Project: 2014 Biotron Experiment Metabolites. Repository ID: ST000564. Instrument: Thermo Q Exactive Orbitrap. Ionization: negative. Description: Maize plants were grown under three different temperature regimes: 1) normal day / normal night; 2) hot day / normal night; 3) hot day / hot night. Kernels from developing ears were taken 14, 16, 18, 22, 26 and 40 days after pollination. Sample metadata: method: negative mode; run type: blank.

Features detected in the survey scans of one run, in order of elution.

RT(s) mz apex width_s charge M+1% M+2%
54 225.897 4.6e4 4 - - -
54 239.903 3.2e4 8 - - -
54 190.904 3.1e4 6 - - -
54 96.020 2.5e4 8 - - -
54 131.035 1.9e4 7 - - -
55 201.932 4.3e4 39 - - -
55 371.901 4.3e4 5 - - -
55 182.921 4.0e4 27 - - -
55 221.947 2.6e4 5 - - -
55 197.902 2.5e4 10 - - -
55 130.966 2.2e4 31 - - -
55 324.882 2.1e4 7 - - -
55 100.933 1.8e4 3 - - -
55 88.012 1.7e4 4 - - -
55 99.008 6.2e4 2 - - -
55 94.995 2.0e4 11 - - -
55 156.030 1.5e4 6 - - -
55 188.907 5.9e4 377 - - -
55 180.923 5.7e4 38 - - -
55 388.874 5.5e4 194 - - -
55 118.993 4.1e4 20 - - -
55 172.867 3.8e4 10 - - -
55 168.906 3.0e4 26 - - -
55 138.907 2.4e4 20 - - -
55 335.912 1.6e4 2 - - -
55 298.943 1.6e4 6 - - -
56 248.887 3.7e4 24 - - -
56 114.934 3.5e4 16 - - -
56 182.977 2.0e4 12 - - -
56 294.885 1.7e4 4 - - -
56 180.899 1.9e5 110 - - -
56 154.996 4.0e4 9 - - -
56 123.020 3.2e4 47 - - -
56 156.925 3.2e4 10 - - -
56 222.915 2.1e4 7 - - -
56 275.852 1.8e4 7 - - -
56 96.960 1.7e5 10 - - -
56 136.910 6.9e4 105 - - -
56 184.916 6.0e4 15 - - -
56 182.896 5.6e4 55 - - -
